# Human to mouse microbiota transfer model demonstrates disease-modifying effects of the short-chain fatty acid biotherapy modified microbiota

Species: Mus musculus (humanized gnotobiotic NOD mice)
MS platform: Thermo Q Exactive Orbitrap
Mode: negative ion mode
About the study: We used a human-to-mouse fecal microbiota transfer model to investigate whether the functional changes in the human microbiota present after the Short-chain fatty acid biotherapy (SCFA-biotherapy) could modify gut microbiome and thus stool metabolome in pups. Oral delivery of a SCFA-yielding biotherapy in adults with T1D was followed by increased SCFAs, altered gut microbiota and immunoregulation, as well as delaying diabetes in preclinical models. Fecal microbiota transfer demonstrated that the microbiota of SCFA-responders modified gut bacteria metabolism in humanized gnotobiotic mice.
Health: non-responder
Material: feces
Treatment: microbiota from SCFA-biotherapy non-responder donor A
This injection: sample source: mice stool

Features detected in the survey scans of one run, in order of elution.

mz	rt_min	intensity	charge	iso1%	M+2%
95.986	17.51	8.3e5	-	-	-
309.156	17.51	2.7e5	-	-	-
278.045	17.53	2.7e5	-	-	-
989.320	17.54	5.0e5	1	42	20
299.136	17.56	8.3e5	-	-	-
402.199	17.60	3.1e5	-	-	-
514.324	17.62	1.1e6	-	-	-
275.089	17.62	3.3e5	-	-	-
456.136	17.64	3.8e5	1	18	-
188.020	17.64	3.0e5	-	-	-
241.060	17.68	4.7e5	1	15	-
351.039	17.68	2.3e5	-	-	-
319.162	17.70	1.3e6	1	14	4
225.086	17.70	6.8e5	1	11	-
436.194	17.70	3.4e5	-	-	-
213.007	17.73	4.6e5	-	-	-
251.023	17.73	2.7e5	-	-	-
295.049	17.74	6.3e5	1	16	6
389.168	17.77	4.1e5	-	-	-
534.157	17.79	2.6e5	-	-	-
241.012	17.82	6.2e5	-	-	-
377.168	17.85	4.3e5	1	16	-
379.093	17.91	8.2e5	1	14	-
96.970	17.96	6.0e5	-	-	-
178.965	17.98	5.0e5	-	-	-
225.040	17.98	3.3e5	1	13	-
152.986	18.01	6.3e5	-	-	-
349.161	18.02	2.7e5	-	-	-
380.076	18.06	5.5e5	1	16	-
379.172	18.06	3.2e5	1	19	-
189.088	18.10	6.8e5	1	7	-
479.199	18.12	1.9e6	-	-	-
96.960	18.15	7.7e5	-	-	-
225.007	18.17	1.0e6	1	8	5
243.018	18.17	8.7e5	-	-	-
480.202	18.17	4.1e5	-	-	-
515.327	18.20	3.3e5	-	-	-
357.140	18.21	2.5e5	1	16	-
381.108	18.28	1.2e6	1	15	-
244.167	18.28	9.7e5	-	-	-
96.960	18.31	1.5e6	-	-	-
168.981	18.35	6.1e5	1	4	-
172.958	18.39	2.9e5	-	-	-
241.002	18.40	5.3e5	-	-	-
253.002	18.42	5.7e5	1	9	-
154.015	18.42	2.6e5	-	-	-
244.046	18.43	3.1e5	1	11	-
230.999	18.48	2.5e5	-	-	-
297.065	18.50	3.0e5	-	-	-
173.009	18.62	9.8e5	-	-	-
96.970	18.62	5.5e5	-	-	-
281.032	18.62	3.2e5	-	-	-
129.019	18.62	3.2e5	-	-	-
286.023	18.62	2.4e5	-	-	-
220.976	18.68	4.0e5	-	-	-
279.018	18.70	8.6e5	-	-	-
222.992	18.70	2.5e5	-	-	-
182.997	18.71	7.2e5	-	-	-
301.023	18.73	3.4e5	1	8	12
260.041	18.76	3.1e5	-	-	-
147.030	18.76	2.4e5	-	-	-
194.927	18.78	1.0e6	-	-	-
152.917	18.78	7.9e5	-	-	-
98.956	18.78	6.2e5	-	-	-
175.025	18.78	5.8e5	1	7	-
88.988	18.78	5.7e5	-	-	-
158.934	18.78	4.1e5	-	-	-
192.910	18.78	2.5e5	-	-	-
118.942	18.79	2.0e6	-	-	-
285.028	18.79	8.1e5	-	-	-
216.909	18.79	6.3e5	-	-	-
136.940	18.79	4.1e5	1	15	16
264.018	18.79	3.6e5	-	-	-
234.992	18.81	3.4e5	-	-	-
96.969	18.85	5.4e5	-	-	-
355.034	18.87	2.6e5	-	-	-
96.970	18.99	5.4e5	-	-	-
138.959	19.01	2.7e5	-	-	-
160.953	19.04	4.7e5	-	-	-
349.161	19.09	1.1e6	1	18	-
317.051	19.10	4.2e5	1	13	-
381.108	19.17	9.4e5	1	17	5
210.992	19.26	9.4e5	1	5	5
515.327	19.26	3.5e5	-	-	-
261.007	19.35	7.5e5	1	12	4
254.013	19.43	5.6e5	-	-	-
317.147	19.51	5.5e5	1	16	-
168.981	19.62	7.5e5	1	4	6
514.324	19.64	1.2e6	-	-	-
740.494	19.65	3.1e5	-	-	-
302.052	19.70	8.4e5	1	13	3
320.978	19.86	5.4e5	1	7	-
96.970	19.87	5.1e5	-	-	-
227.020	19.89	2.9e5	1	10	-
381.108	19.89	2.6e5	1	16	-
487.305	19.97	8.9e5	1	29	35
234.992	19.97	3.8e5	1	10	-
313.156	19.98	4.0e5	1	22	-
208.976	20.06	2.8e5	-	-	-
288.036	20.10	6.1e5	1	12	-
469.203	20.22	2.9e5	1	21	-
96.970	20.25	4.9e5	-	-	-
231.992	20.35	3.1e5	1	8	6
307.151	20.43	6.5e5	-	-	-
397.103	20.55	7.8e5	1	17	-
338.172	20.55	2.4e5	-	-	-
96.970	20.59	4.8e5	-	-	-
96.970	20.71	5.2e5	-	-	-
197.009	20.74	3.8e5	1	7	-
399.236	20.76	3.3e5	1	21	-
355.210	20.82	3.7e5	1	19	-
201.136	20.82	3.1e5	-	-	-
245.012	20.84	5.5e5	1	9	5
96.970	20.87	4.9e5	-	-	-
344.182	20.89	4.7e5	1	18	-
429.247	20.89	2.9e5	1	25	-
326.146	20.95	4.7e5	1	12	-
203.140	20.95	4.5e5	1	11	-
351.203	20.95	3.2e5	1	16	-
381.213	20.96	3.3e5	1	27	-
469.203	20.98	5.4e5	1	26	-
467.224	21.01	2.8e5	1	21	-
713.473	21.01	2.5e5	-	-	-
96.970	21.04	5.2e5	-	-	-
427.230	21.06	3.6e5	1	22	-
326.172	21.07	5.7e5	-	-	-
398.193	21.07	4.2e5	1	19	-
327.204	21.09	1.1e6	1	18	2
225.124	21.14	3.5e5	1	11	-
416.203	21.15	6.1e5	1	27	-
207.114	21.17	3.0e5	1	12	-
345.178	21.23	3.8e5	1	18	-
435.209	21.32	5.8e5	1	23	4
432.198	21.34	1.9e6	1	23	4
342.167	21.36	1.1e6	1	18	2
237.124	21.36	4.7e5	1	14	-
96.970	21.39	4.8e5	-	-	-
131.082	21.43	3.7e5	-	-	-
244.167	21.43	3.1e5	1	17	-
287.136	21.47	4.5e5	1	14	9
339.130	21.54	4.5e5	1	16	11
227.115	21.54	4.4e5	1	10	-
134.895	21.67	2.9e5	-	-	-
116.928	21.78	1.1e6	-	-	-
194.906	21.81	3.7e5	-	-	-
96.960	22.16	7.1e5	-	-	-
96.970	22.16	6.6e5	-	-	-
203.089	22.18	3.8e5	1	15	-
185.091	22.18	2.6e5	1	10	-
219.066	22.19	5.1e5	-	-	-
330.980	22.69	2.6e5	1	11	-
270.959	22.75	6.8e5	1	7	8
131.082	23.46	1.2e6	1	5	-
195.086	23.46	5.8e5	-	-	-
213.084	23.46	2.4e5	-	-	-
229.062	23.49	5.2e5	-	-	-
183.112	23.50	4.2e5	-	-	-
121.041	24.02	2.6e5	-	-	-
96.960	25.23	5.3e5	-	-	-
134.961	25.58	5.4e5	-	-	-
148.962	26.29	6.3e5	-	-	-
164.939	26.29	3.6e5	-	-	-
256.890	26.50	3.7e5	-	-	-
188.954	26.50	2.4e5	-	-	-
190.919	26.53	3.7e5	-	-	-
156.943	26.74	1.5e6	-	-	-
180.958	26.79	2.3e5	-	-	-
222.915	26.95	5.7e5	-	-	-
100.004	27.04	2.8e5	-	-	-
146.966	27.07	9.7e5	-	-	-
167.932	27.07	5.9e5	-	-	-
96.977	27.07	3.7e5	-	-	-
293.176	27.12	2.4e6	1	20	3
96.970	27.12	1.8e6	-	-	-
98.967	27.12	7.8e5	-	-	-
236.105	27.12	7.4e5	1	14	-
235.953	27.14	1.8e6	-	-	-
208.934	27.14	1.3e6	-	-	-
313.931	27.14	6.0e5	1	17	-
210.931	27.14	5.7e5	-	-	-
166.984	27.14	4.5e5	-	-	-
286.912	27.14	3.5e5	1	15	48
114.019	27.14	3.3e5	-	-	-
96.009	27.14	2.7e5	-	-	-
150.938	27.14	2.6e5	-	-	-
171.139	27.14	2.6e5	-	-	-
256.919	27.15	2.6e6	-	-	-
258.916	27.15	1.2e6	1	8	5
334.896	27.15	1.1e6	1	17	47
98.025	27.15	8.3e5	-	-	-
99.020	27.15	6.5e5	-	-	-
154.947	27.15	6.1e5	-	-	-
125.035	27.15	6.1e5	-	-	-
111.020	27.15	5.4e5	-	-	-
232.924	27.15	4.4e5	-	-	-
137.035	27.15	4.2e5	-	-	-
121.029	27.15	4.1e5	-	-	-
101.024	27.15	3.4e5	-	-	-
152.046	27.15	3.3e5	-	-	-
126.056	27.15	2.9e5	-	-	-
